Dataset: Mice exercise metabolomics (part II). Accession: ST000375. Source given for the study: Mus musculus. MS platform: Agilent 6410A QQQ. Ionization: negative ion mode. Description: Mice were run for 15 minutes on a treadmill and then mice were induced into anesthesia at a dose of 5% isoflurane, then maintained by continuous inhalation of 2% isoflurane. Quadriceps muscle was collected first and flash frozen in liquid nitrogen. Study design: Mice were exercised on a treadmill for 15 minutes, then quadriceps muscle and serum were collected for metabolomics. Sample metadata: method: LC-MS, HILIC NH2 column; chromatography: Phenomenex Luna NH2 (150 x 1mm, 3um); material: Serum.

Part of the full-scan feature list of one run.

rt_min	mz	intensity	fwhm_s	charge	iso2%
17.26	334.880	8.1e3	34	-	-
17.27	330.882	3.0e4	37	-	-
17.29	466.813	1.4e4	38	-	-
17.29	602.745	5.6e3	35	-	-
17.29	700.721	4.7e3	32	-	-
17.31	368.837	1.2e4	42	-	-
17.32	96.972	1.6e4	41	-	-
17.32	350.834	3.9e3	14	-	-
17.34	214.894	8.4e3	16	-	-
17.39	558.066	8.1e3	46	1	-
17.39	291.033	4.8e3	34	-	-
17.42	611.146	5.3e4	6	1	14
17.42	165.022	1.4e4	7	-	-
17.42	305.067	7.5e3	6	-	-
17.42	178.887	5.6e3	3	-	-
17.44	121.032	1.2e4	7	1	-
17.44	649.101	1.0e4	7	1	26
17.46	194.909	3.4e4	7	-	-
17.46	272.880	1.2e4	8	-	-
17.46	176.898	5.7e3	4	1	-
17.46	116.932	5.3e3	7	1	-
17.46	195.909	4.8e3	6	-	-
17.46	306.079	4.6e3	12	-	-
17.47	362.054	4.8e4	7	1	3
17.47	400.010	8.0e3	6	1	-
17.49	601.325	5.7e3	6	1	-
17.49	587.308	4.4e3	9	1	-
17.61	232.927	6.9e3	8	1	-
17.61	236.868	3.9e3	9	-	-
17.62	154.953	1.7e4	14	-	-
17.64	172.964	3.0e4	11	-	-
17.64	132.942	6.0e3	15	-	-
17.66	136.943	5.5e3	12	-	-
17.66	188.909	4.5e3	14	-	-
17.79	1183.186	6.4e3	8	-	-
17.81	1183.284	5.9e3	8	-	-
17.81	1183.382	4.8e3	9	-	-
17.84	422.956	9.6e3	24	1	-
17.91	172.960	1.6e4	13	-	-
17.91	175.045	1.0e4	13	-	-
17.92	502.997	1.3e4	22	1	-
17.94	369.025	2.3e4	20	1	4
17.94	792.985	6.0e3	24	-	-
17.94	504.987	4.4e3	14	1	-
17.96	385.000	8.9e4	23	-	-
17.96	445.020	2.1e4	25	-	-
17.96	386.999	9.0e3	23	-	-
17.97	407.004	1.7e4	11	1	9
17.97	772.002	5.7e3	21	-	-
17.99	808.956	7.1e3	22	-	-
17.99	831.015	5.0e3	21	-	-
18.01	1119.045	1.8e4	16	1	27
18.01	303.089	1.5e4	8	1	-
18.01	773.000	4.7e3	21	1	-
18.01	756.036	4.0e3	19	1	13
18.02	135.033	1.5e4	12	-	-
18.02	386.002	1.2e4	23	-	-
18.02	1157.001	4.7e3	17	1	32
18.02	427.021	4.7e3	19	-	-
18.04	1081.089	4.6e4	14	1	20
18.04	770.999	2.2e4	20	-	-
18.04	303.085	1.6e4	7	1	-
18.04	135.036	1.5e4	21	-	-
18.04	651.132	1.2e4	7	1	7
18.04	211.005	8.5e3	20	1	-
18.04	285.079	7.6e3	7	-	-
18.04	907.065	4.3e3	12	2	-
18.04	1062.109	4.0e3	11	2	-
18.06	347.044	1.2e6	19	1	2
18.06	695.089	3.3e5	14	1	6
18.06	733.044	8.4e4	19	1	13
18.06	1043.134	3.9e4	13	1	11
18.06	407.007	1.7e4	14	1	-
18.06	755.033	1.4e4	20	-	-
18.06	267.077	1.1e4	19	1	-
18.06	1065.116	1.0e4	14	1	17
18.06	1103.071	9.1e3	16	1	-
18.06	1081.587	3.9e3	12	1	-
18.07	425.020	5.5e4	18	1	-
18.07	717.070	2.0e4	20	1	-
18.07	558.068	4.0e3	25	-	-
18.27	136.944	6.2e3	12	-	-
18.44	191.026	2.0e5	7	1	-
18.44	197.046	2.9e4	7	-	-
18.44	116.032	4.1e3	7	-	-
18.46	111.015	1.4e4	7	-	-
18.46	228.983	6.5e3	7	-	-
18.51	255.240	3.9e3	124	-	-
18.57	129.026	6.6e3	14	1	-
18.62	236.869	4.0e3	93	-	-
18.74	220.894	4.3e3	132	-	-
18.81	132.943	7.5e3	244	-	-
18.86	210.921	8.7e3	74	-	-
18.92	188.910	4.8e3	130	-	-
19.16	448.010	6.6e3	8	1	-
19.17	426.029	8.3e4	9	1	3
19.17	463.984	1.8e4	8	1	11
19.19	346.061	4.4e3	10	-	-
19.27	188.912	4.0e3	11	-	-
19.71	270.885	4.5e3	127	-	-
20.02	192.910	5.6e3	290	-	-
20.16	174.961	7.2e3	127	-	-
20.19	336.905	5.0e3	48	-	-
20.54	270.887	5.0e3	83	-	-
20.64	136.942	1.1e4	10	-	-
20.66	194.944	4.0e3	12	-	-
20.71	233.932	4.0e3	32	-	-
20.97	156.954	4.0e3	99	-	-
21.11	194.940	4.4e3	14	-	-
21.14	174.963	7.4e3	65	-	-
21.16	210.923	8.6e3	71	-	-
21.87	286.919	4.6e3	94	-	-
21.92	270.888	4.1e3	215	-	-
21.96	156.954	4.5e3	51	-	-
22.01	136.944	1.2e4	222	-	-
22.16	172.965	7.7e4	223	-	-
22.16	292.898	1.3e4	128	-	-
22.22	194.940	5.0e3	18	-	-
22.41	286.919	4.4e3	69	-	-
22.69	233.931	4.4e3	169	-	-
22.72	194.939	5.4e3	21	-	-
22.76	210.925	7.2e3	63	-	-
22.84	194.943	5.7e3	13	-	-
22.87	208.942	4.4e3	172	-	-
23.02	186.981	3.9e3	133	-	-
23.21	173.965	9.6e3	292	-	-
23.24	335.909	7.9e3	267	-	-
23.24	337.905	6.8e3	74	-	-
23.32	208.076	4.1e3	85	-	-
23.37	156.954	4.7e3	85	-	-
23.44	210.924	6.3e3	28	-	-
23.46	136.944	1.4e4	82	-	-
23.49	336.906	2.8e4	97	-	-
23.49	232.932	2.4e4	275	-	-
23.49	234.929	4.6e3	142	-	-
23.54	234.927	4.1e3	17	-	-
23.56	175.048	2.6e4	10	-	-
23.61	258.928	9.4e3	144	-	-
23.72	154.954	5.4e4	107	-	-
23.74	207.077	1.5e4	353	-	-
23.77	370.875	5.5e3	145	-	-
23.86	186.981	4.3e3	36	-	-
23.89	173.965	9.8e3	36	-	-
23.89	398.870	4.6e3	256	-	-
23.91	210.926	6.1e3	94	-	-
24.01	397.872	6.5e3	248	-	-
24.04	370.873	5.4e3	10	-	-
24.06	456.838	4.3e3	101	-	-
24.07	174.962	9.6e3	300	-	-
24.07	337.906	7.7e3	192	-	-
24.09	234.929	4.6e3	45	-	-
24.12	414.881	5.9e3	254	-	-
24.14	194.943	6.1e3	91	-	-
24.14	338.904	5.8e3	255	-	-
24.14	274.888	4.0e3	183	-	-
24.22	396.872	1.9e4	260	-	-
24.31	534.815	5.5e3	246	-	-
24.34	208.076	4.0e3	63	-	-
24.61	336.906	3.0e4	191	-	-
24.69	475.848	5.1e3	241	-	-
24.71	395.875	5.1e3	242	-	-
24.74	474.848	1.4e4	246	-	-
24.91	208.942	4.4e3	78	1	-
24.91	476.846	4.1e3	245	-	-
24.94	233.932	4.9e3	175	-	-
24.96	194.944	5.8e3	44	-	-
25.02	293.899	4.3e3	261	-	-
25.25	370.876	6.1e3	161	-	-
25.27	210.928	5.1e3	67	-	-
25.37	155.954	6.6e3	406	-	-
25.37	456.839	4.6e3	145	-	-
25.40	412.832	4.5e3	188	-	-
25.42	194.945	6.2e3	38	-	-
25.62	310.909	8.7e3	352	-	-
25.82	175.050	3.2e4	483	-	-
25.82	234.930	4.8e3	158	-	-
25.92	292.899	1.8e4	283	-	-
26.00	352.865	5.1e3	297	-	-
26.04	258.929	8.0e3	22	-	-
26.14	208.942	4.6e3	55	-	-
26.17	194.945	6.1e3	22	-	-
26.24	174.966	8.0e3	7	-	-
26.29	194.945	6.0e3	18	1	-
26.34	210.931	4.3e3	26	-	-
26.35	258.930	7.8e3	32	1	-
26.47	208.943	4.9e3	35	1	-
26.50	232.932	2.8e4	198	-	-
26.57	156.955	6.2e3	215	1	-
26.57	194.948	5.6e3	39	-	-
26.59	174.964	9.9e3	51	-	-
26.62	172.966	1.0e5	232	-	-
26.64	173.965	1.1e4	198	-	-
26.64	285.058	3.9e3	11	-	-
26.65	154.955	6.1e4	209	-	-
26.65	136.944	1.6e4	227	-	-
26.67	186.983	4.4e3	66	-	-
26.75	155.956	6.7e3	55	-	-
26.79	285.055	4.1e3	10	-	-
26.89	285.056	4.1e3	85	-	-
26.97	208.078	5.1e3	547	-	-
26.99	227.212	4.0e3	13	-	-
27.00	248.983	2.4e4	19	-	-
27.00	265.158	6.8e3	7	1	-
27.00	433.303	5.0e3	50	-	-
27.04	255.243	1.6e4	13	1	-
27.04	281.258	4.2e3	14	-	-
27.07	176.053	6.2e3	309	-	-
27.09	283.274	8.2e3	10	1	-
27.10	1077.197	4.7e3	6	-	-
27.77	194.914	4.2e3	177	-	-
29.67	285.108	6.4e3	389	-	-
29.77	247.057	3.9e3	185	-	-
30.65	247.057	4.0e3	45	-	-
32.07	157.130	4.3e3	320	-	-
33.12	248.980	6.7e3	238	-	-
33.25	247.057	4.0e3	160	-	-
34.04	283.270	6.3e3	74	-	-
34.47	247.059	3.9e3	13	-	-
34.64	247.055	3.9e3	7	-	-
